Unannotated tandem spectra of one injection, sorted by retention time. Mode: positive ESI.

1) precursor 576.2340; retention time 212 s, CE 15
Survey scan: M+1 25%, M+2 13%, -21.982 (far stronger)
184.0749, 1; 576.2337, 100

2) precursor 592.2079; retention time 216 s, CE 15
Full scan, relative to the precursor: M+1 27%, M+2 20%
591.1971, 1; 592.2084, 100

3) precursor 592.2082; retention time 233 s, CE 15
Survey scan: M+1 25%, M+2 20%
592.2081, 100

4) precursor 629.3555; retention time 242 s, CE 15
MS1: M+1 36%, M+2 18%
114.0662, 100; 115.0691, 5; 462.2656, 3; 629.3555, 4

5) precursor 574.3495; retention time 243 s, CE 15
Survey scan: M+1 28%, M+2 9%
102.0557, 13; 119.0873, 12; 163.1100, 12; 171.1161, 14; 184.0748, 20; 224.2614, 22; 241.1977, 14; 260.1430, 11; 273.8010, 11; 287.9083, 12; 293.8761, 11; 372.6943, 14; 400.4152, 14; 417.1826, 14; 429.2462, 11; 449.3308, 12; 451.1885, 12; 451.3165, 16; 451.3373, 11; 453.1991, 19; 462.2692, 27; 471.3018, 16; 478.2505, 12; 508.3023, 16; 529.8466, 16; 541.3544, 13; 566.9058, 11; 574.3470, 100

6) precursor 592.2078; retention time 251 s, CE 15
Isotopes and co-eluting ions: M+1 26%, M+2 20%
592.2083, 100

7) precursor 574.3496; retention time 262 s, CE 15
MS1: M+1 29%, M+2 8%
133.1047, 6; 144.0815, 6; 147.0656, 10; 159.0285, 6; 159.1216, 7; 183.0838, 7; 183.1192, 6; 208.0639, 7; 211.1503, 7; 281.2522, 6; 301.2464, 6; 312.0959, 9; 337.2560, 6; 345.2090, 6; 379.2972, 7; 401.1534, 6; 435.2008, 7; 449.3323, 14; 518.2297, 6; 524.1854, 8; 528.9591, 7; 544.1472, 6; 548.5524, 7; 554.3362, 7; 557.3505, 8; 557.5476, 6; 572.6056, 6; 574.3518, 100

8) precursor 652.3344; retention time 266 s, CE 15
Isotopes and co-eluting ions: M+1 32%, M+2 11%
126.0219, 12; 137.0459, 100; 138.0487, 5; 159.1174, 4; 185.1326, 3; 199.1476, 4; 208.0634, 6; 209.1323, 10; 211.1481, 3; 213.1634, 6; 227.1421, 8; 227.1790, 3; 319.2411, 21; 320.2449, 6; 337.2519, 38; 338.2551, 9; 462.2660, 85; 463.2695, 24; 464.2604, 4; 480.2764, 12; 481.2781, 4

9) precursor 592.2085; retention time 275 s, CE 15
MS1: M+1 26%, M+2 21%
536.2341, 1; 554.2412, 1; 592.2088, 100

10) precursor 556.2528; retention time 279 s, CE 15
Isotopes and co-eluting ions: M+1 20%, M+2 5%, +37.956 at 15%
163.9790, 12; 165.9744, 10; 411.2193, 8; 411.2319, 16; 412.2251, 7; 412.2342, 24; 413.2274, 37; 429.2315, 11; 429.2425, 17; 430.2375, 32; 430.2471, 31; 431.2337, 29; 431.2442, 22; 432.2444, 12; 501.2231, 68; 502.2115, 24; 502.2223, 45; 503.2210, 7; 519.2249, 16; 519.2383, 37; 520.2296, 86; 520.2422, 21; 521.2325, 19; 537.2427, 69; 538.2418, 82; 539.2370, 10; 539.2495, 15; 556.2516, 100

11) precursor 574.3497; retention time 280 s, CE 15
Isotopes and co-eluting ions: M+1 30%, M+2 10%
126.0527, 43; 147.1198, 22; 148.1230, 30; 184.0744, 56; 188.0690, 23; 199.1484, 33; 231.1392, 19; 246.0406, 20; 248.2098, 19; 262.0598, 23; 285.2078, 23; 348.4095, 19; 366.2371, 19; 367.9482, 19; 392.9932, 22; 399.1686, 26; 412.2258, 23; 435.9325, 22; 453.1994, 21; 502.2681, 19; 506.1154, 19; 510.6063, 34; 515.6782, 20; 532.2847, 21; 534.9960, 22; 551.1779, 23; 566.3663, 26; 574.3496, 100

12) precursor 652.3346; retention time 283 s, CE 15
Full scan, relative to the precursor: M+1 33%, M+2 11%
126.0227, 11; 137.0461, 100; 138.0492, 6; 199.1453, 3; 208.0646, 3; 209.1290, 4; 209.1342, 4; 227.1422, 5; 319.2413, 15; 320.2424, 4; 337.2522, 29; 338.2567, 7; 462.2657, 58; 463.2685, 14; 480.2777, 10

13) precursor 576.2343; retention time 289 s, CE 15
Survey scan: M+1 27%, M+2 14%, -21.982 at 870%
184.0716, 1; 188.0720, 1; 576.2344, 100

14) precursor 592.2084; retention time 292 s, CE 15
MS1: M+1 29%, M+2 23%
188.0707, 1; 487.2133, 1; 554.2448, 1; 592.2081, 100

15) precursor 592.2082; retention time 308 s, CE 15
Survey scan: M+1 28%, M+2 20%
184.0744, 1; 592.2086, 100

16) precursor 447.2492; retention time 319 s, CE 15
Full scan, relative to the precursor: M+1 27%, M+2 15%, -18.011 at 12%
105.0708, 16; 107.0847, 8; 119.0873, 18; 126.0186, 9; 131.0857, 8; 133.1022, 10; 135.1171, 9; 143.0860, 13; 145.0989, 8; 145.1036, 7; 147.1142, 20; 148.1200, 7; 155.0873, 19; 157.1039, 11; 159.1163, 11; 161.1335, 12; 169.0973, 9; 174.1301, 10; 195.1189, 11; 199.1464, 9; 213.1682, 12; 227.1446, 12; 230.1590, 8; 279.2083, 7; 325.2535, 13; 337.2446, 11; 393.2068, 18; 447.2470, 100

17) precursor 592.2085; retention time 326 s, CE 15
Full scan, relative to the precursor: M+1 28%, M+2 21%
301.1518, 1; 592.2092, 100

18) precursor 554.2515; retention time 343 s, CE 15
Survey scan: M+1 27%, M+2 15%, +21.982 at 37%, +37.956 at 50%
109.0991, 6; 148.0034, 9; 149.9992, 5; 155.0108, 100; 163.9801, 7; 173.0963, 6; 247.1468, 5; 313.2732, 72; 314.2766, 16; 393.2403, 12; 411.2279, 9; 411.2399, 14; 412.2299, 5; 429.2288, 10; 429.2419, 17; 429.2546, 6; 429.2639, 11; 482.2322, 5; 500.2096, 11; 500.2250, 29; 500.2469, 5; 518.2293, 36; 518.2422, 18; 518.2543, 5; 519.2306, 7; 536.2385, 42; 537.2466, 13; 554.2548, 53

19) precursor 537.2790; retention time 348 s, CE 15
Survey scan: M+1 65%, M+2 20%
109.1003, 5; 148.0035, 23; 148.0085, 5; 155.0098, 29; 184.0728, 8; 185.1315, 4; 187.1130, 4; 211.1456, 4; 224.1617, 4; 281.0502, 16; 282.0521, 6; 284.2192, 5; 313.2725, 100; 314.2764, 10; 319.7487, 5; 327.1151, 4; 327.1279, 4; 395.2524, 12; 396.2604, 6; 411.2443, 6; 413.2651, 10; 414.2637, 5; 484.2428, 18; 485.2457, 5; 502.2572, 19; 518.2178, 4; 521.3087, 6; 537.2715, 6

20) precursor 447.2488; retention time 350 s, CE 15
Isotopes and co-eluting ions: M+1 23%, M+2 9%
143.0860, 3; 153.0201, 6; 157.1006, 3; 169.1013, 4; 209.1340, 4; 211.1481, 5; 215.0702, 4; 243.0649, 5; 271.0598, 100; 272.0615, 15; 393.2069, 16; 429.2324, 6; 447.2476, 70

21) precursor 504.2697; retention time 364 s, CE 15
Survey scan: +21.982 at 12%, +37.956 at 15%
119.0867, 2; 127.0864, 3; 136.9368, 1; 145.1026, 2; 147.0649, 2; 173.1795, 1; 184.0701, 1; 232.0357, 1; 244.1706, 2; 256.0697, 1; 281.0500, 4; 289.1965, 1; 329.2009, 1; 353.1718, 1; 361.1858, 2; 368.2025, 2; 374.2108, 1; 383.1156, 2; 393.2143, 3; 394.3318, 1; 411.2285, 1; 429.2357, 3; 447.2433, 7; 449.1913, 2; 454.6830, 3; 463.2426, 1; 486.2509, 3; 504.2681, 100

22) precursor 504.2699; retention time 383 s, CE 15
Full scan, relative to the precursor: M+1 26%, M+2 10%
121.1131, 1; 123.0426, 1; 137.9900, 1; 162.1085, 1; 173.1279, 1; 184.1080, 1; 190.1778, 1; 201.8625, 1; 232.1370, 1; 237.0970, 1; 275.1821, 1; 282.0530, 2; 297.8242, 1; 336.1520, 1; 342.3036, 1; 376.1219, 2; 385.6736, 1; 406.2361, 1; 406.2468, 1; 422.2440, 1; 435.9160, 1; 440.2363, 1; 462.3173, 1; 486.2495, 2; 489.2663, 1; 491.4692, 1; 498.6611, 1; 504.2685, 100

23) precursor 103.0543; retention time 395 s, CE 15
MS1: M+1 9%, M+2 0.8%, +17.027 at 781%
100.0443, 70; 103.0522, 100; 103.0565, 38

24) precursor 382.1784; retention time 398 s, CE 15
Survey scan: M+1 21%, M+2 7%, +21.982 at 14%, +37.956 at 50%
125.0166, 6; 126.0248, 30; 127.0317, 8; 157.0685, 4; 170.0750, 5; 185.0981, 100; 186.1011, 14; 187.0940, 6

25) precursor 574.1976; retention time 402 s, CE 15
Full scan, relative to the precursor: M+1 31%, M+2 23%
120.0795, 1; 311.7607, 1; 313.1926, 1; 481.1997, 1; 500.2067, 1; 503.2477, 2; 504.2343, 1; 536.2263, 1; 536.2390, 1; 562.2496, 1; 574.1976, 100

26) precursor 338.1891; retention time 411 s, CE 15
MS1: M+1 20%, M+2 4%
125.0163, 4; 126.0248, 27; 127.0313, 4; 179.0812, 3; 180.0991, 100; 181.1035, 19; 185.0981, 73; 186.1029, 9; 187.0906, 5; 209.1337, 7

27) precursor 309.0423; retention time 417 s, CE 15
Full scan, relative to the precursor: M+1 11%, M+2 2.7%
108.9859, 64; 111.9328, 52; 119.0861, 49; 120.1441, 57; 121.1574, 47; 139.0562, 50; 145.9491, 56; 149.0991, 100; 152.1198, 71; 159.8929, 49; 161.8020, 66; 162.0528, 57; 168.2157, 59; 171.1801, 60; 184.2365, 52; 210.1067, 56; 212.9214, 50; 230.1167, 62; 236.1282, 59; 238.1118, 60; 266.1950, 56; 268.0222, 60; 271.8586, 51; 272.0293, 48; 276.7679, 54; 288.3240, 52; 289.1816, 50; 298.2898, 63

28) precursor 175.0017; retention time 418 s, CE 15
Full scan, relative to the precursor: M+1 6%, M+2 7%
102.0791, 44; 104.0140, 60; 105.0732, 47; 107.0361, 72; 108.0434, 100; 116.0559, 49; 116.0704, 35; 118.0460, 42; 130.0637, 42; 133.0559, 35; 133.0769, 60; 136.0223, 91; 145.0673, 35; 147.0797, 91; 149.0811, 49; 152.0618, 65; 160.0516, 35; 162.0367, 35; 162.0945, 35

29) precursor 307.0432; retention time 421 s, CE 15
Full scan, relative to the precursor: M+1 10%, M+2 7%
100.9844, 24; 106.0675, 29; 112.1122, 51; 113.8658, 29; 122.0702, 27; 129.1370, 55; 135.8184, 27; 137.8695, 40; 140.0697, 25; 145.9725, 29; 149.0947, 27; 153.1013, 27; 156.9379, 25; 175.0001, 48; 181.0137, 100; 206.9962, 30; 208.1971, 26; 209.9730, 27; 220.0553, 29; 232.1346, 34; 234.0231, 32; 234.1370, 25; 250.9648, 31; 265.1781, 29; 270.9421, 35; 283.2794, 46; 292.7645, 27; 298.9783, 25

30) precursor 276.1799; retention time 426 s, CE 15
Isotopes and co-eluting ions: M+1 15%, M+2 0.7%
120.0796, 5; 128.0607, 7; 133.0877, 3; 135.0329, 4; 136.0310, 4; 136.0749, 4; 144.1021, 4; 147.0430, 5; 161.1078, 3; 171.0356, 6; 173.0526, 5; 175.0110, 7; 193.0202, 4; 193.0773, 4; 201.0455, 100; 202.0495, 11; 204.0684, 3; 219.0604, 4; 276.1758, 3; 276.1805, 6

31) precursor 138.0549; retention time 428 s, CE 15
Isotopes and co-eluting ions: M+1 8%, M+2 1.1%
110.0324, 75; 119.0344, 100

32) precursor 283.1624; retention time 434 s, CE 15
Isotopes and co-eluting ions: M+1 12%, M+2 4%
140.0687, 28; 144.1018, 13; 166.0837, 100; 167.0842, 3; 167.0900, 3

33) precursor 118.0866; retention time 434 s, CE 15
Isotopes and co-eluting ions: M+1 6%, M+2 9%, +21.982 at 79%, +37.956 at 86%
118.0614, 2; 118.0655, 4; 118.0867, 100; 118.1608, 2

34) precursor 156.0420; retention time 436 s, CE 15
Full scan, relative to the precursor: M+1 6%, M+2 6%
100.9605, 41; 102.0551, 34; 103.0555, 100; 112.0559, 51; 112.1149, 88; 113.0375, 63; 117.0697, 63; 128.0651, 41; 130.0647, 37; 152.9952, 59; 153.0659, 39; 156.0386, 66

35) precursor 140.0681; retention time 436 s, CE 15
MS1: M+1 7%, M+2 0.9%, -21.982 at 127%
102.0565, 100; 131.4132, 27; 140.0699, 17

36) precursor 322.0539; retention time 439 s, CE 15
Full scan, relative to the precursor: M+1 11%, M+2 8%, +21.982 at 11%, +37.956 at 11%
121.0674, 49; 131.0602, 39; 140.0692, 54; 147.9874, 44; 149.0433, 95; 150.0177, 56; 168.0905, 100; 170.0498, 52; 186.0687, 37; 191.0028, 80; 194.1228, 44; 203.1218, 37; 204.1386, 41; 205.0140, 46; 249.9876, 56; 263.1147, 61; 265.0147, 67; 265.0270, 61; 269.1555, 51; 275.1512, 37; 278.1212, 41; 281.0595, 54; 281.1400, 51; 285.1702, 69; 305.2141, 66; 308.6965, 49; 314.8506, 58; 322.0568, 97

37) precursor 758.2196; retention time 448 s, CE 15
147.0668, 29; 148.0673, 5; 149.0452, 9; 184.0736, 84; 207.0287, 5; 207.0350, 7; 221.0844, 20; 222.0812, 8; 266.9988, 11; 281.0509, 100; 282.0457, 8; 282.0532, 13; 283.0451, 9; 283.0532, 11; 326.9650, 15; 341.0187, 38; 342.0172, 5; 343.0141, 5; 355.0689, 17; 357.0699, 5; 359.0262, 5; 415.0385, 18; 416.0291, 5; 429.0860, 10; 475.1699, 6; 503.0986, 10; 504.1066, 7; 758.2200, 6

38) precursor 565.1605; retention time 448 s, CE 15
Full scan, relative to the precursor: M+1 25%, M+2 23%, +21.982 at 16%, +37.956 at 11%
104.1086, 18; 110.0702, 7; 133.1006, 10; 136.0490, 8; 174.8858, 33; 176.8803, 17; 184.0685, 12; 184.0741, 18; 206.1161, 9; 234.1092, 6; 257.0805, 10; 276.9635, 7; 282.2811, 8; 289.1296, 8; 341.1659, 7; 341.2299, 7; 355.7750, 6; 402.0338, 6; 418.2723, 7; 425.2323, 7; 435.2432, 8; 443.2591, 7; 447.2759, 7; 499.0811, 10; 507.2527, 8; 545.6031, 15; 563.3054, 8; 565.1593, 100

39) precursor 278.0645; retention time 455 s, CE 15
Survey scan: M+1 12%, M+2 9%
124.0525, 3; 128.0613, 6; 129.0684, 3; 130.0743, 3; 134.0248, 4; 134.0950, 4; 154.0769, 7; 171.0330, 4; 171.0369, 6; 173.0522, 10; 199.0338, 4; 201.0456, 100; 202.0508, 18; 206.0216, 3

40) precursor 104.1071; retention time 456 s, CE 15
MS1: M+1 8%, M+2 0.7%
104.1071, 100; 104.2288, 2

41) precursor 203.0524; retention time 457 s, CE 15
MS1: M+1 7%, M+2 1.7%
104.1074, 38; 142.0581, 100; 143.0264, 40; 145.0603, 29; 150.0660, 44; 151.0523, 44; 159.0809, 50; 165.9976, 60; 178.0801, 48; 189.0729, 44

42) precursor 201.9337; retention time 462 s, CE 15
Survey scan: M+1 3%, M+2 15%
101.0453, 22; 103.9951, 20; 104.0173, 12; 128.0193, 33; 128.0629, 30; 131.9129, 23; 132.0805, 13; 134.0153, 19; 136.0748, 13; 141.0476, 32; 142.0499, 13; 144.9476, 16; 149.8383, 13; 149.8840, 24; 155.0599, 25; 159.0933, 19; 163.9688, 100; 163.9748, 18; 165.8921, 25; 168.0706, 22; 178.9335, 28; 179.8619, 13; 180.9551, 14; 186.1715, 39; 188.0805, 12; 188.0892, 16; 199.9558, 16; 200.2330, 13

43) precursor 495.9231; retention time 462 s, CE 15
118.1204, 15; 126.0205, 41; 126.0248, 22; 136.0779, 15; 145.1027, 18; 159.1099, 18; 169.9900, 20; 171.1163, 13; 173.1364, 15; 183.1188, 19; 184.0711, 100; 184.0758, 78; 185.0773, 18; 185.9560, 41; 185.9614, 56; 198.1888, 19; 199.0717, 14; 201.9372, 26; 203.9312, 22; 211.0653, 16; 213.1626, 25; 227.1426, 14; 307.2463, 15; 317.2232, 15; 364.1226, 14; 461.2563, 16; 462.2578, 15; 478.3123, 14

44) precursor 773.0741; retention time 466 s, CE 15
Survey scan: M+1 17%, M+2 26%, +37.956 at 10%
148.0040, 100; 273.0178, 55; 274.0188, 4; 398.0320, 49; 399.0337, 5; 400.0283, 6; 523.0447, 19

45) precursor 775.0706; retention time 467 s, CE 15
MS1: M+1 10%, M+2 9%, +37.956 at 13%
148.0037, 100; 149.0082, 6; 149.9990, 21; 150.0087, 4; 273.0179, 50; 274.0174, 6; 274.0237, 3; 275.0146, 18; 398.0320, 29; 399.0359, 8; 400.0261, 18; 400.0379, 5; 523.0457, 11; 524.0488, 4; 525.0435, 15

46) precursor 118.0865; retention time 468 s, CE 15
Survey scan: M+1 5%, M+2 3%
103.0545, 93; 110.0598, 47; 118.0873, 100

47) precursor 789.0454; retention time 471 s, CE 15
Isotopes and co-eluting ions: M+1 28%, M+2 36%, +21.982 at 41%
163.9779, 94; 165.9750, 18; 288.9838, 39; 288.9916, 33; 289.9901, 3; 290.9898, 8; 413.9999, 100; 415.0017, 3; 415.0118, 3; 415.9939, 13; 416.0049, 5; 539.0185, 29; 541.0187, 7

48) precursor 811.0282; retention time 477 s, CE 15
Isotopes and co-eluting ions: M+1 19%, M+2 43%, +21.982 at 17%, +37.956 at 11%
184.0723, 4; 185.9600, 100; 187.9577, 22; 310.9746, 58; 312.9742, 4; 405.8275, 3; 435.9780, 25; 435.9901, 21; 436.9804, 3; 437.9729, 5; 437.9854, 7; 598.1785, 4; 641.2047, 4

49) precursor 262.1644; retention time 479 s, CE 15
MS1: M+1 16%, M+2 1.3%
113.0292, 12; 120.8407, 7; 122.0457, 5; 122.0715, 100; 126.0369, 8; 136.0720, 5; 136.0758, 14; 144.0454, 25; 144.0494, 17; 150.0305, 4; 151.1173, 5; 167.1160, 6; 176.0368, 6; 178.2055, 5; 183.8244, 7; 188.0089, 19; 201.8666, 5; 204.0519, 7; 218.0721, 7; 218.0922, 5; 233.1504, 5; 235.7908, 6; 238.7453, 5; 240.9119, 5; 245.1657, 6; 251.1139, 5; 252.2784, 7; 262.1683, 6

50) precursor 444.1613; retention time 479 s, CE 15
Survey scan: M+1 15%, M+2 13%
104.1081, 45; 116.1125, 53; 120.0475, 46; 129.0688, 54; 131.0860, 52; 133.0859, 35; 134.0983, 58; 169.9875, 48; 175.9365, 35; 180.1160, 50; 200.1413, 38; 213.1684, 48; 243.2049, 42; 271.0552, 93; 271.0649, 100; 277.1818, 38; 279.2523, 41; 280.9166, 52; 282.0753, 42; 292.1966, 52; 299.0390, 43; 320.1673, 37; 325.9838, 51; 327.1295, 42; 386.2269, 45; 399.2056, 52; 427.0837, 38; 444.1643, 97

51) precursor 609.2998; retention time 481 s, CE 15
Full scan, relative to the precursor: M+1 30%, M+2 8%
121.0795, 6; 143.0811, 6; 169.9940, 6; 177.0318, 6; 180.1028, 9; 184.0726, 6; 185.9626, 10; 221.0853, 25; 227.1459, 5; 266.9961, 13; 281.0444, 8; 283.0457, 11; 295.1852, 6; 326.9630, 10; 348.0371, 5; 355.0647, 32; 355.0744, 8; 356.0742, 11; 357.0665, 6; 358.0750, 6; 400.9827, 14; 415.0282, 6; 543.7634, 8; 550.3197, 6; 551.2100, 7; 585.3024, 6; 591.8556, 7; 609.3016, 100

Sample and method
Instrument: Waters SYNAPT G2-S
